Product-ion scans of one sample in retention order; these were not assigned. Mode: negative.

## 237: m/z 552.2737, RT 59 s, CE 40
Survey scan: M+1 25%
327.2335|1.00 / 283.2426|0.39 / 78.9575|0.32 / 242.0807|0.10 / 59.0123|0.10 / 140.0107|0.07 / 242.0439|0.05 / 168.0421|0.05 / 229.1972|0.04 / 224.0707|0.03

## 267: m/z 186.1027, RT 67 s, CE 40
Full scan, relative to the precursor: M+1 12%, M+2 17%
186.1029|1.00 / 99.9243|0.17 / 170.0717|0.15 / 115.9194|0.09 / 145.0758|0.06 / 158.8919|0.05 / 142.8966|0.04 / 127.8881|0.04 / 101.9227|0.03 / 100.9243|0.02

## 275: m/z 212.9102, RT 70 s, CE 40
118.9229|1.00 / 212.9105|0.22 / 192.9900|0.06 / 68.9941|0.06 / 144.9895|0.04 / 116.9945|0.04 / 164.9955|0.03 / 173.0010|0.03 / 172.9844|0.03 / 112.9844|0.03

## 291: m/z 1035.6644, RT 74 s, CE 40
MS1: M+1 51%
480.3095|1.00 / 255.2332|0.87 / 78.9575|0.11 / 540.3289|0.09 / 224.0695|0.08

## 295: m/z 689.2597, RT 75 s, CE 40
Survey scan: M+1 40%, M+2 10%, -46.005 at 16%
149.9355|1.00 / 91.9299|0.69 / 90.9319|0.65 / 193.9263|0.51 / 90.9221|0.39 / 107.9247|0.32 / 78.9575|0.28 / 93.9457|0.22 / 539.2426|0.21 / 583.2350|0.19

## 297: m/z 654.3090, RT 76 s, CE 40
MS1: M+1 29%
115.9193|1.00 / 158.9754|0.49 / 130.9822|0.17 / 102.9874|0.07 / 116.9269|0.05 / 68.9557|0.04 / 255.2313|0.02

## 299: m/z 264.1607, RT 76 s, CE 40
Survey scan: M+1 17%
264.1607|1.00 / 164.0343|0.18 / 130.9826|0.10 / 158.9772|0.08 / 102.9875|0.03 / 197.0327|0.03 / 121.9851|0.03

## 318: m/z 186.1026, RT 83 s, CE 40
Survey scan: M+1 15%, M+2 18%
186.1029|1.00 / 99.9245|0.19 / 170.0715|0.17 / 115.9194|0.10 / 127.8882|0.05 / 145.0757|0.05 / 116.9943|0.05 / 142.8972|0.04 / 101.9228|0.04 / 158.8908|0.03

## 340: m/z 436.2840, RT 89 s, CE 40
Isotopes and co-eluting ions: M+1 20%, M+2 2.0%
78.9575|1.00 / 436.2838|0.97 / 239.2383|0.27 / 140.0105|0.26 / 196.0373|0.26 / 375.2317|0.04 / 152.9947|0.03 / 121.9996|0.03 / 237.2227|0.03 / 166.0268|0.02

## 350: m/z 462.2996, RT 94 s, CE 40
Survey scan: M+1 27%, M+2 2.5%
78.9575|1.00 / 462.2997|0.97 / 196.0372|0.26 / 140.0107|0.24 / 265.2534|0.14 / 121.9999|0.04 / 152.9946|0.04 / 224.8307|0.02 / 319.9916|0.02 / 168.9625|0.02

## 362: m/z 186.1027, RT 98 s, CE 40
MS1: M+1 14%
186.1029|1.00 / 170.0714|0.20 / 99.9244|0.14 / 115.9194|0.10 / 145.0760|0.06 / 158.8922|0.04 / 142.8961|0.03 / 101.9224|0.03 / 116.9942|0.02 / 100.9245|0.02

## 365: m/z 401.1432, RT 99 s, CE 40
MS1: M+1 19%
99.9243|1.00 / 116.9272|0.59 / 115.9193|0.51 / 401.1456|0.20 / 252.9898|0.05 / 118.9227|0.05

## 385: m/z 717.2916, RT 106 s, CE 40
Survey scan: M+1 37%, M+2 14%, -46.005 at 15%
91.9299|1.00 / 149.9358|0.96 / 90.9319|0.75 / 90.9219|0.54 / 193.9262|0.54 / 78.9573|0.52 / 107.9249|0.34 / 611.2704|0.31 / 567.2743|0.23 / 224.0690|0.17

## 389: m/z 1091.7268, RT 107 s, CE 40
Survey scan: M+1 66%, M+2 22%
508.3408|1.00 / 283.2642|0.82 / 78.9573|0.13 / 568.3624|0.07 / 224.0691|0.05 / 152.9950|0.03

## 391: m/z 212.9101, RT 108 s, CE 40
118.9229|1.00 / 212.9100|0.23 / 192.9904|0.13 / 68.9942|0.07 / 116.9945|0.05 / 164.9960|0.05 / 144.9897|0.04 / 112.9839|0.04 / 193.0070|0.04 / 173.0020|0.03

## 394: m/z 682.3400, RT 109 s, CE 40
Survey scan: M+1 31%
115.9194|1.00 / 158.9747|0.33 / 130.9825|0.07 / 573.1080|0.03 / 99.9244|0.03 / 186.8750|0.03 / 192.0213|0.03 / 209.8466|0.03 / 79.9059|0.02 / 68.0203|0.02

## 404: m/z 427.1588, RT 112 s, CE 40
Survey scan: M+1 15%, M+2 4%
115.9194|1.00 / 99.9243|0.93 / 116.9272|0.51 / 427.1594|0.26 / 423.1282|0.04 / 131.9145|0.03 / 252.0126|0.02 / 78.9027|0.02

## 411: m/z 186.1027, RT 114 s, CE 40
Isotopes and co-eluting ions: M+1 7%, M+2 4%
186.1029|1.00 / 170.0714|0.18 / 99.9243|0.13 / 115.9198|0.10 / 145.0759|0.06 / 142.8970|0.04 / 116.9944|0.03 / 158.8916|0.03 / 166.9922|0.02 / 111.8926|0.02

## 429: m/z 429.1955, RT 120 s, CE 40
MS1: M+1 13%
115.9194|1.00 / 116.9270|0.08 / 429.1974|0.06 / 99.9244|0.06 / 172.9544|0.06

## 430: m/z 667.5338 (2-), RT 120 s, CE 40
255.2333|1.00 / 667.5353|0.53 / 256.2361|0.04 / 541.3167|0.02

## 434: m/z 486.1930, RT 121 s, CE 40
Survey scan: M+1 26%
99.9245|1.00 / 185.9619|0.45 / 116.9273|0.34 / 115.9197|0.29 / 255.2337|0.20 / 396.1981|0.11 / 257.9224|0.06 / 388.8661|0.06 / 133.0007|0.05 / 63.0101|0.05

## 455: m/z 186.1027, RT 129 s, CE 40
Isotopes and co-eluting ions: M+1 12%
186.1028|1.00 / 170.0715|0.20 / 99.9243|0.10 / 115.9192|0.09 / 158.8917|0.05 / 145.0755|0.04 / 142.8967|0.03 / 116.9938|0.03 / 101.9223|0.02 / 50.0302|0.02

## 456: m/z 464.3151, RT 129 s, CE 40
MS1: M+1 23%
78.9575|1.00 / 464.3148|0.88 / 196.0372|0.23 / 140.0105|0.22 / 267.2689|0.22 / 152.9946|0.05 / 122.0000|0.04 / 403.2656|0.03 / 166.0257|0.02 / 62.9623|0.02

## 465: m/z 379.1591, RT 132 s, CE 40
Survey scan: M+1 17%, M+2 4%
116.9272|1.00 / 379.1595|0.73 / 99.9243|0.67 / 115.9193|0.39 / 317.1558|0.03 / 375.1256|0.02 / 318.9799|0.02

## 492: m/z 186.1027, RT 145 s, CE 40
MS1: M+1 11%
186.1028|1.00 / 170.0715|0.21 / 115.9190|0.09 / 99.9242|0.08 / 145.0757|0.05 / 158.8924|0.02 / 116.9942|0.02 / 68.0953|0.02 / 61.9868|0.02 / 92.9938|0.02

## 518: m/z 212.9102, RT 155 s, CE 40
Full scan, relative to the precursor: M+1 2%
118.9228|1.00 / 212.9103|0.27 / 192.9900|0.06 / 112.9841|0.05 / 68.9943|0.04 / 116.9942|0.03 / 164.9961|0.03 / 144.9895|0.02

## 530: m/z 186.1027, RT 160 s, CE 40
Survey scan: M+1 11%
186.1028|1.00 / 170.0718|0.18 / 99.9243|0.12 / 115.9193|0.08 / 145.0757|0.06 / 142.8960|0.03 / 92.9947|0.02 / 70.0704|0.02 / 56.0756|0.02 / 116.9944|0.02

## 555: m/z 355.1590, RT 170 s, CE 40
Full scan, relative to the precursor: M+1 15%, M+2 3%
116.9272|1.00 / 355.1596|0.74 / 99.9243|0.49 / 115.9194|0.32 / 190.9921|0.04 / 210.9983|0.04 / 68.9012|0.03 / 251.0130|0.03 / 231.0069|0.02 / 343.1576|0.02

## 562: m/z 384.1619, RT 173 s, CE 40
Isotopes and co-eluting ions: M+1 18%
99.9243|1.00 / 116.9272|0.72 / 115.9193|0.59 / 255.2334|0.24 / 358.1841|0.19 / 384.1608|0.08 / 355.1584|0.08 / 150.0704|0.05 / 110.0873|0.05 / 67.9060|0.04

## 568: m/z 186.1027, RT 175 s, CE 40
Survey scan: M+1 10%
186.1029|1.00 / 170.0717|0.19 / 115.9195|0.08 / 99.9243|0.05 / 145.0759|0.05 / 116.9942|0.04 / 166.9920|0.04 / 127.8876|0.03 / 92.9942|0.02 / 116.9382|0.02

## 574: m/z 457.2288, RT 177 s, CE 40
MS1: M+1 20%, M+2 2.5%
115.9194|1.00 / 457.2270|0.06 / 116.9272|0.06 / 172.9538|0.06 / 99.9243|0.06

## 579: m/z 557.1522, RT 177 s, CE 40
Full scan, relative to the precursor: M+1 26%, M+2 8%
200.8582|1.00 / 99.9243|0.60 / 116.9270|0.06 / 199.8504|0.05

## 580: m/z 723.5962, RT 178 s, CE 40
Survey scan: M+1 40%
283.2642|1.00 / 723.5992|0.36 / 284.2672|0.05 / 69.0285|0.04

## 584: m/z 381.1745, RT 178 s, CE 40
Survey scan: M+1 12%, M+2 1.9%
116.9272|1.00 / 381.1751|0.84 / 99.9243|0.59 / 115.9194|0.34

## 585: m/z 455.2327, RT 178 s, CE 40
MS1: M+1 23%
113.9249|1.00 / 455.2326|0.06 / 97.9300|0.05 / 114.9327|0.05 / 170.9593|0.05 / 115.9193|0.03

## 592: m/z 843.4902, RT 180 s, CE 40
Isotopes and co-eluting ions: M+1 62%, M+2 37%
283.2647|1.00 / 843.4962|0.90 / 162.8926|0.49 / 559.2201|0.39 / 218.9195|0.39 / 146.8972|0.18 / 347.2106|0.16 / 100.8617|0.15 / 283.2219|0.15

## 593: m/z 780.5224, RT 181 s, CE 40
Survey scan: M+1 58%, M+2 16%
780.5242|1.00 / 99.9245|0.91 / 283.2643|0.54 / 116.9274|0.29 / 115.9195|0.28 / 601.0341|0.13 / 439.9109|0.12 / 464.2083|0.12 / 341.9936|0.12 / 84.0847|0.11

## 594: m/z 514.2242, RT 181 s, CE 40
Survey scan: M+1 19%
99.9243|1.00 / 185.9620|0.39 / 115.9198|0.31 / 116.9272|0.25 / 156.8936|0.18 / 424.2289|0.15 / 283.2657|0.12 / 284.8811|0.08 / 75.9122|0.06 / 56.0705|0.06

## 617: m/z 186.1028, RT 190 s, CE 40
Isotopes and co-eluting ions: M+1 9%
186.1028|1.00 / 170.0712|0.18 / 115.9192|0.15 / 99.9243|0.12 / 145.0756|0.06 / 158.8917|0.04 / 142.8968|0.02 / 100.9445|0.02 / 75.0758|0.02

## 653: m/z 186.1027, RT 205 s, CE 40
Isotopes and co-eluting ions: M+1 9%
186.1028|1.00 / 170.0712|0.20 / 115.9192|0.15 / 99.9245|0.09 / 145.0760|0.05 / 158.8913|0.03 / 142.8963|0.03 / 125.0956|0.03 / 116.9944|0.02 / 61.9868|0.02

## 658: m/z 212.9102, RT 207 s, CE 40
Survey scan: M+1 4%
118.9229|1.00 / 212.9106|0.29 / 192.9902|0.07 / 68.9941|0.05 / 112.9841|0.05 / 164.9954|0.03 / 193.0075|0.03 / 144.9895|0.03 / 116.9946|0.03 / 99.9243|0.02

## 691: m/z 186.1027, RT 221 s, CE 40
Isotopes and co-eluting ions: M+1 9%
186.1028|1.00 / 170.0711|0.18 / 115.9194|0.15 / 99.9241|0.10 / 145.0763|0.04 / 158.8916|0.03 / 116.9939|0.03 / 175.1538|0.02 / 79.9844|0.02 / 148.8226|0.02

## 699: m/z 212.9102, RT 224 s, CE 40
118.9229|1.00 / 212.9105|0.26 / 192.9899|0.11 / 68.9942|0.05 / 112.9843|0.05 / 144.9896|0.04 / 172.9847|0.03 / 116.9945|0.03 / 152.9949|0.03 / 164.9959|0.02

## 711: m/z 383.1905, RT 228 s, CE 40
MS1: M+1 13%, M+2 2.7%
116.9272|1.00 / 383.1908|0.86 / 99.9244|0.55 / 115.9194|0.39 / 238.9949|0.03 / 218.9867|0.02

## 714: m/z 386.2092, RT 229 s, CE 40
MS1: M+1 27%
116.9272|1.00 / 386.2096|0.88 / 99.9243|0.57 / 115.9194|0.28 / 199.8503|0.04

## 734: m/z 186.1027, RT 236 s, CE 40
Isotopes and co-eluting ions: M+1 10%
186.1029|1.00 / 115.9195|0.18 / 170.0713|0.14 / 99.9246|0.11 / 145.0753|0.04 / 142.8966|0.03 / 166.9913|0.03 / 158.8918|0.03 / 116.9945|0.03 / 92.9941|0.03

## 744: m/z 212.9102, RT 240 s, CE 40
118.9228|1.00 / 212.9106|0.26 / 112.9843|0.06 / 192.9899|0.05 / 68.9942|0.04 / 144.9895|0.03 / 164.9960|0.03 / 172.9842|0.03 / 116.9944|0.02

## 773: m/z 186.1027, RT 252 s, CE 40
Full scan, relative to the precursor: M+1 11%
186.1029|1.00 / 115.9194|0.22 / 170.0711|0.19 / 99.9242|0.14 / 158.8925|0.05 / 145.0761|0.05 / 100.9245|0.04 / 142.8967|0.03 / 100.9449|0.03 / 116.9943|0.03

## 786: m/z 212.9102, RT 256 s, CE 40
118.9229|1.00 / 212.9107|0.24 / 192.9905|0.06 / 68.9943|0.06 / 112.9841|0.04 / 144.9896|0.03 / 164.9955|0.03 / 116.9944|0.03 / 173.0005|0.03

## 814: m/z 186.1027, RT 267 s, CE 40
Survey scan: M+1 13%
186.1029|1.00 / 170.0710|0.19 / 115.9195|0.17 / 99.9242|0.12 / 145.0759|0.06 / 142.8971|0.04 / 116.9943|0.04 / 158.8922|0.03 / 100.9247|0.03 / 101.9221|0.02

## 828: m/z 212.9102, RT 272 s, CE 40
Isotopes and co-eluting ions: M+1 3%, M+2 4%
118.9229|1.00 / 212.9103|0.27 / 192.9904|0.07 / 68.9941|0.04 / 144.9890|0.04 / 112.9841|0.04 / 164.9961|0.03 / 172.9849|0.03 / 193.0075|0.02 / 116.9941|0.02

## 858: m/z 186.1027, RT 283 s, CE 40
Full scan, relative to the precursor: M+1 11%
186.1028|1.00 / 115.9193|0.21 / 170.0715|0.19 / 99.9243|0.16 / 145.0761|0.05 / 92.9940|0.04 / 101.9222|0.04 / 116.9943|0.03 / 158.8924|0.03 / 142.8967|0.03

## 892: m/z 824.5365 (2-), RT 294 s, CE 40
764.5172|1.00 / 227.2015|0.19 / 228.2045|0.14 / 328.2368|0.14 / 279.2325|0.14 / 327.2329|0.11 / 763.5137|0.08 / 329.2401|0.07 / 277.2183|0.06 / 824.5391|0.03

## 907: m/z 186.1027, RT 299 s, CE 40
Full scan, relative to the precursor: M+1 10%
186.1029|1.00 / 170.0715|0.19 / 115.9193|0.17 / 99.9242|0.10 / 145.0758|0.06 / 116.9943|0.05 / 61.9867|0.03 / 142.8971|0.03 / 115.0253|0.02 / 158.8917|0.02

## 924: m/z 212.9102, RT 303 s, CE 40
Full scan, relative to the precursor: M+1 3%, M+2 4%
118.9229|1.00 / 212.9105|0.26 / 192.9904|0.09 / 68.9940|0.06 / 116.9944|0.06 / 164.9959|0.05 / 112.9845|0.04 / 144.9899|0.03 / 172.9852|0.03 / 173.0000|0.02

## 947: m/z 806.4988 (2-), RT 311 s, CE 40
255.2330|1.00 / 719.4677|0.68 / 152.9946|0.55 / 391.2267|0.26 / 327.2332|0.11 / 409.2416|0.09 / 463.2233|0.07 / 496.2827|0.05 / 362.7851|0.04 / 283.2419|0.04

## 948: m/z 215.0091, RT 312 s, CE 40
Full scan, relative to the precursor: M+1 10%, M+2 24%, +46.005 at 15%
215.0099|1.00 / 144.0078|0.11 / 166.9918|0.08 / 194.9868|0.07 / 116.9943|0.05 / 195.0063|0.04 / 174.9994|0.03 / 128.9942|0.03 / 120.9207|0.03 / 115.9195|0.02

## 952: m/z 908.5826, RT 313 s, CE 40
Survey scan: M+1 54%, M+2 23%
327.2342|1.00 / 848.5662|0.20 / 78.9575|0.19 / 283.2436|0.17 / 521.3462|0.09 / 115.9195|0.08 / 738.0731|0.08 / 75.0482|0.08 / 779.8557|0.07 / 94.0383|0.07

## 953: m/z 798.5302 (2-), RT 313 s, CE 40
738.5093|1.00 / 303.2323|0.47 / 227.2016|0.40 / 255.2338|0.07 / 279.2322|0.04 / 259.2440|0.04 / 115.9186|0.03 / 168.0425|0.03 / 452.2801|0.02

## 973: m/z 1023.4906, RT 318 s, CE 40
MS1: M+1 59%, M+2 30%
91.9299|1.00 / 149.9356|0.96 / 90.9319|0.96 / 90.9222|0.55 / 193.9256|0.50 / 107.9250|0.28 / 192.9283|0.25 / 109.9402|0.22 / 89.9242|0.21 / 93.9455|0.18

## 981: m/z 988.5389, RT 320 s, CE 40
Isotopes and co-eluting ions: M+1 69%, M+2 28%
115.9193|1.00 / 158.9746|0.28 / 116.9271|0.04 / 99.9242|0.02

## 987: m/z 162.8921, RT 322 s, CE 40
162.8926|1.00 / 92.9943|0.25 / 142.9914|0.14 / 118.9915|0.07 / 94.9926|0.04 / 119.0492|0.03 / 91.0176|0.03 / 114.9984|0.02 / 119.0127|0.02 / 145.8897|0.02

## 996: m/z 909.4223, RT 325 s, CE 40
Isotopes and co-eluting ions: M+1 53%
78.9575|1.00 / 553.1863|0.32 / 253.2158|0.17 / 817.4099|0.15 / 509.1949|0.12 / 270.9671|0.10 / 450.2652|0.10 / 329.3218|0.10 / 540.2391|0.09 / 93.0219|0.08

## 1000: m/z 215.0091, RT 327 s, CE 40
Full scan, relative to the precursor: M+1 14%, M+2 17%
215.0100|1.00 / 144.0079|0.12 / 194.9867|0.08 / 116.9944|0.06 / 166.9918|0.05 / 128.9948|0.05 / 195.0068|0.04 / 175.0008|0.03 / 171.0187|0.02 / 147.0052|0.02

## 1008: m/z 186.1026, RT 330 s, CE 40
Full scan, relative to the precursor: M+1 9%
186.1028|1.00 / 170.0714|0.21 / 145.0760|0.06 / 116.9943|0.04 / 166.9919|0.04 / 97.9296|0.03 / 158.8925|0.03 / 92.9943|0.03 / 115.9193|0.02 / 99.9247|0.02

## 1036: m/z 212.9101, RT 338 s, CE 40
118.9229|1.00 / 212.9105|0.24 / 192.9899|0.12 / 144.9897|0.07 / 164.9958|0.06 / 173.0016|0.06 / 112.9841|0.06 / 116.9943|0.05 / 68.9941|0.03 / 197.9914|0.03

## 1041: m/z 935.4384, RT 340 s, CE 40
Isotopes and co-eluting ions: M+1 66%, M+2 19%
78.9575|1.00 / 579.2007|0.37 / 843.4314|0.19 / 196.0376|0.19 / 627.1971|0.14 / 535.2122|0.12 / 279.2336|0.10 / 270.9673|0.08 / 533.1992|0.08 / 140.0100|0.06

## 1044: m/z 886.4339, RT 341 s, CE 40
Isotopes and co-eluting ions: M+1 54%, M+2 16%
78.9575|1.00 / 196.8945|0.52 / 886.4247|0.30 / 99.9245|0.29 / 179.8918|0.28 / 279.2326|0.21 / 542.1986|0.19 / 115.9190|0.19 / 826.3936|0.14 / 868.4210|0.13

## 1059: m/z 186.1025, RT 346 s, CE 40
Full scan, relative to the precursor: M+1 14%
186.1029|1.00 / 170.0713|0.16 / 145.0760|0.06 / 116.9944|0.05 / 99.9241|0.04 / 158.8929|0.03 / 166.9912|0.03 / 125.0955|0.03

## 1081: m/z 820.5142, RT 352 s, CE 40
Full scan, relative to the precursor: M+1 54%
255.2341|1.00 / 327.2327|1.00 / 820.5186|0.67 / 78.9574|0.47 / 152.9946|0.44 / 269.2491|0.41 / 283.2435|0.26 / 405.2431|0.17 / 588.4393|0.14 / 206.0403|0.14

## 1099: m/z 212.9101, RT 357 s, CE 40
118.9228|1.00 / 212.9103|0.27 / 192.9903|0.15 / 164.9961|0.08 / 116.9947|0.07 / 68.9943|0.06 / 144.9893|0.05 / 173.0009|0.05 / 112.9841|0.05 / 128.9944|0.04

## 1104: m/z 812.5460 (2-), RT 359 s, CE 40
752.5247|1.00 / 303.2323|0.62 / 241.2174|0.43 / 329.2482|0.11 / 259.2426|0.05 / 168.0415|0.05 / 241.1947|0.04 / 466.2953|0.04 / 1113.9469|0.03 / 305.2482|0.03

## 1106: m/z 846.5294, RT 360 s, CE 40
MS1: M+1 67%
327.2327|1.00 / 281.2489|0.79 / 846.5326|0.59 / 78.9575|0.49 / 460.1249|0.17 / 283.2430|0.17 / 552.9975|0.16 / 457.7059|0.15 / 467.0584|0.15 / 450.8118|0.15

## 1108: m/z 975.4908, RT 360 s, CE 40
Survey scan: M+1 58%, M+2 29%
149.9357|1.00 / 91.9300|0.87 / 90.9320|0.67 / 193.9261|0.52 / 90.9222|0.40 / 107.9249|0.30 / 109.9407|0.27 / 192.9282|0.20 / 93.9455|0.17 / 89.9242|0.17

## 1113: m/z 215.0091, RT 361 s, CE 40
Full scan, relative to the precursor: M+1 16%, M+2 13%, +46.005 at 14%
215.0099|1.00 / 144.0080|0.14 / 194.9868|0.09 / 166.9923|0.07 / 128.9943|0.06 / 116.9942|0.06 / 195.0054|0.03 / 175.0003|0.02 / 171.0189|0.02 / 186.9985|0.02

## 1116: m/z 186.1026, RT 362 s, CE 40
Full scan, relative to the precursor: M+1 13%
186.1028|1.00 / 170.0714|0.19 / 145.0758|0.04 / 116.9943|0.04 / 115.9192|0.04 / 142.8973|0.03 / 97.9298|0.03 / 99.9245|0.03 / 158.8917|0.03 / 70.9923|0.02

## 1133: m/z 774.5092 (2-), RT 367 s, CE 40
774.5098|1.00 / 327.2329|0.65 / 267.2328|0.57 / 283.2428|0.13 / 714.5131|0.11 / 464.2799|0.08 / 227.2028|0.06 / 140.0099|0.05 / 851.1284|0.04 / 279.2317|0.04

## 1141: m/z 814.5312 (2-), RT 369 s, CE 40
814.5323|1.00 / 328.2361|0.39 / 327.2332|0.36 / 306.2526|0.30 / 305.2470|0.27 / 754.5298|0.19 / 329.2399|0.18 / 307.2557|0.13 / 283.2425|0.12 / 279.2328|0.11

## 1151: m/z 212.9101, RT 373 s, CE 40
118.9229|1.00 / 212.9105|0.26 / 192.9900|0.11 / 116.9943|0.05 / 68.9941|0.05 / 164.9955|0.04 / 112.9842|0.04 / 173.0018|0.04 / 144.9892|0.04 / 172.9848|0.04

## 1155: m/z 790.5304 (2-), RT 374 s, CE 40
790.5347|1.00 / 330.2517|0.29 / 329.2479|0.24 / 255.2330|0.23 / 280.2358|0.22 / 279.2318|0.20 / 327.2342|0.19 / 331.2563|0.14 / 730.5250|0.10 / 281.2387|0.09

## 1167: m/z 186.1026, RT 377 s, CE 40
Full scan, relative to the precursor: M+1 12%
186.1028|1.00 / 170.0708|0.18 / 115.9194|0.13 / 127.8879|0.11 / 99.9242|0.08 / 97.9299|0.08 / 145.0758|0.07 / 142.8969|0.06 / 116.9948|0.05 / 166.9914|0.04

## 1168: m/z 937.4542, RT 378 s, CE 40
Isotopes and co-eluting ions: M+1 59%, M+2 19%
78.9574|1.00 / 579.2014|0.35 / 845.4504|0.19 / 196.0381|0.18 / 535.2109|0.15 / 629.2174|0.14 / 270.9665|0.09 / 279.2339|0.08 / 155.9020|0.07 / 140.0105|0.06

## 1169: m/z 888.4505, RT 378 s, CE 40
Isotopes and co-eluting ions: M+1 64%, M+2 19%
78.9575|1.00 / 888.4490|0.52 / 196.8940|0.43 / 99.9243|0.31 / 279.2317|0.28 / 179.8911|0.27 / 870.4363|0.22 / 115.9193|0.21 / 828.4093|0.18 / 152.9945|0.11

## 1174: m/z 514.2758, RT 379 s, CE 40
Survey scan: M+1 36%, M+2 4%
99.9243|1.00 / 116.9272|0.72 / 115.9194|0.40 / 514.2754|0.36 / 485.2723|0.12 / 145.9297|0.07 / 101.9401|0.03 / 131.9143|0.02

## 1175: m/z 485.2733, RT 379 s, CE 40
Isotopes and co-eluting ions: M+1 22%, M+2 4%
115.9193|1.00 / 116.9271|0.96 / 485.2729|0.16 / 99.9243|0.08

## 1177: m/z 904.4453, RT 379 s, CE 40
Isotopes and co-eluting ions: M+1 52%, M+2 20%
78.9575|1.00 / 904.4456|0.80 / 196.8941|0.59 / 179.8914|0.45 / 99.9244|0.38 / 115.9194|0.27 / 98.9476|0.26 / 116.9272|0.13 / 194.9147|0.12 / 122.9844|0.12

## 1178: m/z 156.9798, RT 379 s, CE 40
113.9249|1.00 / 114.9327|0.04

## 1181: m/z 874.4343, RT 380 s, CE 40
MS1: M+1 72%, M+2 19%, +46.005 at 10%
78.9575|1.00 / 196.8940|0.48 / 874.4356|0.38 / 99.9241|0.30 / 179.8907|0.27 / 267.2324|0.27 / 327.2346|0.25 / 856.4292|0.22 / 152.9942|0.17 / 279.2319|0.16

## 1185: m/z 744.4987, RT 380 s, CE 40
327.2335|1.00 / 78.9575|0.41 / 283.2433|0.38 / 744.4972|0.28 / 434.2692|0.24 / 416.2565|0.11 / 140.0103|0.08 / 196.0370|0.08 / 229.1963|0.07 / 59.0121|0.06

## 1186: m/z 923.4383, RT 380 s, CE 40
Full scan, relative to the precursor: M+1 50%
78.9575|1.00 / 567.2030|0.40 / 116.9271|0.25 / 831.4260|0.13 / 196.0372|0.12 / 627.2037|0.12 / 539.2048|0.10 / 267.2346|0.09 / 117.9267|0.09 / 523.2180|0.08

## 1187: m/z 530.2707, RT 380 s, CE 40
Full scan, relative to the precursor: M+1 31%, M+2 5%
115.9193|1.00 / 99.9243|0.60 / 161.8929|0.49 / 116.9271|0.35 / 160.8916|0.24 / 485.2730|0.12 / 117.9354|0.11

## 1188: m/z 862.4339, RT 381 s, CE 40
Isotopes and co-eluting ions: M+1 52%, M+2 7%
78.9574|1.00 / 115.9195|0.96 / 862.4332|0.61 / 196.8936|0.45 / 99.9241|0.38 / 179.8911|0.38 / 802.3929|0.35 / 158.9739|0.18 / 844.4188|0.17 / 802.5366|0.16

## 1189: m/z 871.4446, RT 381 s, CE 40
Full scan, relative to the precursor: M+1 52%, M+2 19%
78.9574|1.00 / 871.4352|0.70 / 370.8019|0.38 / 329.9610|0.34 / 394.8855|0.33 / 82.8838|0.32 / 115.9193|0.32 / 295.2998|0.31

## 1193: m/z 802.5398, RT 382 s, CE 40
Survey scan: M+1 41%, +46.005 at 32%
327.2338|1.00 / 78.9576|0.61 / 802.5438|0.56 / 283.2432|0.34 / 375.2311|0.16 / 140.0109|0.14 / 59.0124|0.10 / 239.2394|0.10 / 759.8301|0.09 / 492.3104|0.09

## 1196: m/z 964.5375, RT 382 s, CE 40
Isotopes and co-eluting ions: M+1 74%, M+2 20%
115.9193|1.00 / 158.9744|0.28 / 116.9272|0.03

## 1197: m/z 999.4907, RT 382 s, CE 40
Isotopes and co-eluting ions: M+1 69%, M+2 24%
149.9357|1.00 / 90.9320|0.92 / 91.9299|0.85 / 193.9259|0.49 / 107.9247|0.38 / 90.9220|0.34 / 89.9242|0.19 / 93.9455|0.17 / 109.9402|0.16 / 147.9206|0.10

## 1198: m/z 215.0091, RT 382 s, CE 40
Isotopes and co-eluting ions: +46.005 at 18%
215.0100|1.00 / 144.0077|0.11 / 194.9866|0.09 / 166.9918|0.07 / 195.0063|0.04 / 128.9944|0.04 / 116.9941|0.04 / 171.1019|0.03 / 175.0006|0.03 / 147.0054|0.03

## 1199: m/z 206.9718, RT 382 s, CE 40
162.9819|1.00 / 118.9917|0.70 / 164.8946|0.30 / 75.0015|0.26 / 116.9943|0.19 / 206.9719|0.19 / 186.9986|0.17 / 166.9919|0.15 / 92.9944|0.14 / 68.9941|0.08

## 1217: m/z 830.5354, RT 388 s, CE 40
327.2322|1.00 / 830.5259|0.68 / 283.2439|0.44 / 78.9574|0.33 / 520.3013|0.19 / 686.7929|0.16 / 644.4702|0.15 / 245.8101|0.14 / 59.9123|0.14 / 251.2100|0.13

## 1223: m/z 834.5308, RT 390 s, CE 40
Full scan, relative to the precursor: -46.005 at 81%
327.2341|1.00 / 834.5346|0.68 / 774.5474|0.54 / 303.2327|0.48 / 78.9574|0.46 / 269.2498|0.36 / 152.9952|0.31 / 419.2511|0.25 / 118.0984|0.19

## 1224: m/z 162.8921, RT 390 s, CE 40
162.8926|1.00 / 92.9942|0.23 / 142.9917|0.15 / 118.9914|0.08 / 91.0173|0.06 / 145.8901|0.03 / 119.0128|0.03 / 68.9941|0.03 / 94.9924|0.03 / 95.1205|0.02

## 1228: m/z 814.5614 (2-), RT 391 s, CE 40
754.5422|1.00 / 279.2322|0.86 / 267.2331|0.34 / 281.2442|0.05 / 264.4970|0.05 / 168.0417|0.05 / 189.2331|0.05

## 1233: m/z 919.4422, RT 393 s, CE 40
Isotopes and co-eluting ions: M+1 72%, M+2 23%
78.9575|1.00 / 563.2071|0.48 / 112.9844|0.28 / 827.4413|0.14 / 270.9680|0.11 / 187.8912|0.10 / 214.9390|0.09 / 460.2856|0.09 / 196.0384|0.08 / 519.2173|0.07

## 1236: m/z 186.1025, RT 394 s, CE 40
186.1028|1.00 / 170.0714|0.20 / 158.8921|0.09 / 116.9943|0.06 / 92.9943|0.05 / 166.9915|0.04 / 142.8964|0.04 / 145.0758|0.04 / 97.9299|0.04 / 113.9243|0.04

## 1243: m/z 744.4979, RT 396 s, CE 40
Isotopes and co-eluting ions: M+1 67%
78.9575|1.00 / 281.2278|0.94 / 325.2182|0.79 / 744.5024|0.71 / 327.2340|0.65 / 436.2860|0.53 / 437.9280|0.20 / 80.0325|0.17 / 112.0346|0.16

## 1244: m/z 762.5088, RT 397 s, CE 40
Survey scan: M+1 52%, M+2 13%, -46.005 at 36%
327.2343|1.00 / 255.2337|0.73 / 303.2336|0.62 / 301.2177|0.53 / 78.9575|0.51 / 762.5138|0.50 / 253.2181|0.38 / 281.2478|0.31 / 280.2331|0.22 / 292.1727|0.22

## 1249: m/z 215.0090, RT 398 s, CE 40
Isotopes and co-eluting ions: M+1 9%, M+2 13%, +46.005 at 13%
215.0100|1.00 / 144.0081|0.14 / 194.9870|0.10 / 166.9920|0.07 / 116.9941|0.07 / 128.9944|0.06 / 195.0063|0.05 / 171.1019|0.02 / 174.9997|0.02 / 171.0186|0.02

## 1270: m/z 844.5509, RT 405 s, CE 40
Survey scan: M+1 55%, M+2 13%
844.5480|1.00 / 283.2650|0.79 / 78.9575|0.55 / 327.2310|0.52 / 152.9949|0.43 / 419.2578|0.43 / 463.2284|0.14 / 734.2085|0.13 / 404.8856|0.13 / 194.0219|0.12

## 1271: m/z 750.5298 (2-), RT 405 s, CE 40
690.5092|1.00 / 227.2013|0.93 / 255.2330|0.88 / 303.2330|0.20 / 267.2338|0.20 / 259.2436|0.07 / 231.4284|0.07 / 1295.3375|0.06 / 368.4000|0.06 / 1208.9109|0.06

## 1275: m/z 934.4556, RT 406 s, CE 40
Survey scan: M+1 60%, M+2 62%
196.8943|1.00 / 78.9575|0.94 / 830.4264|0.31 / 283.2638|0.23 / 179.8913|0.22 / 99.9243|0.18 / 180.8989|0.11 / 141.9591|0.10 / 152.9945|0.10 / 114.9478|0.10

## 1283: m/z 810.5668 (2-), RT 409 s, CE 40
750.5460|1.00 / 279.2326|0.25 / 301.2170|0.25 / 466.3310|0.07 / 257.2278|0.05 / 723.5033|0.05 / 1500.3248|0.03 / 283.2645|0.03 / 555.7814|0.03 / 377.2514|0.03

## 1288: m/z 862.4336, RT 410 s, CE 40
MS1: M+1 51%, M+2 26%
78.9574|1.00 / 196.8941|0.57 / 862.4252|0.38 / 255.2340|0.25 / 99.9242|0.20 / 179.8912|0.19 / 518.1985|0.19 / 152.9943|0.15 / 115.9191|0.13 / 802.3831|0.13

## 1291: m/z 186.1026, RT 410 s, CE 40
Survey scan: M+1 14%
186.1029|1.00 / 170.0710|0.19 / 145.0761|0.05 / 116.9946|0.04 / 99.9247|0.03 / 150.0949|0.02 / 158.8917|0.02 / 166.9924|0.02

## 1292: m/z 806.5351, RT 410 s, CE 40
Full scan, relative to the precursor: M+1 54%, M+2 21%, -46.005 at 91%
327.2339|1.00 / 255.2337|0.61 / 806.5369|0.60 / 592.1230|0.26 / 273.1173|0.26 / 764.9124|0.25 / 131.1489|0.25 / 198.1452|0.24 / 70.0780|0.23 / 110.0288|0.23

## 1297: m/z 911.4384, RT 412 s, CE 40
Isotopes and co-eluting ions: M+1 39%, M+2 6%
78.9574|1.00 / 555.2018|0.42 / 255.2339|0.18 / 819.4269|0.15 / 511.2122|0.14 / 196.0376|0.12 / 527.2095|0.09 / 452.2762|0.08 / 288.9803|0.08 / 286.0357|0.07

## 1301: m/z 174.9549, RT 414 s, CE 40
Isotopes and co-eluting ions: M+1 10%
146.9601|1.00 / 118.9648|0.49 / 154.9915|0.15 / 174.9557|0.03 / 157.0135|0.03

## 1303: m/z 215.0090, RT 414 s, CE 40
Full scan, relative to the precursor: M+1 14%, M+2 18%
215.0098|1.00 / 144.0078|0.13 / 194.9869|0.09 / 166.9915|0.06 / 116.9944|0.05 / 128.9944|0.04 / 175.0003|0.03 / 195.0049|0.03 / 171.0193|0.02 / 130.9937|0.02

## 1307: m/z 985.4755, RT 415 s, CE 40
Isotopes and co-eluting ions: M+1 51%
985.4797|1.00 / 78.9575|1.00 / 179.8913|0.57 / 196.8943|0.56 / 116.9273|0.49 / 98.9475|0.46 / 115.9196|0.37 / 99.9243|0.36 / 967.4757|0.34 / 180.8993|0.28

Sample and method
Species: Mus musculus
MS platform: Thermo Q Exactive Plus Orbitrap
Study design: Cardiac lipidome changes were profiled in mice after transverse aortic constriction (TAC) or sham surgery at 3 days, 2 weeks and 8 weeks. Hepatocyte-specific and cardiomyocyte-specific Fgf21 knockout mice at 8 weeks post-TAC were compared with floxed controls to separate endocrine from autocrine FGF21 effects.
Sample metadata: method: negative ion mode, reversed phase C18; treatment: sham surgery (control); genotype: Fgf21 floxed control (wild type); time: 3 days post-surgery; material: heart
Dataset: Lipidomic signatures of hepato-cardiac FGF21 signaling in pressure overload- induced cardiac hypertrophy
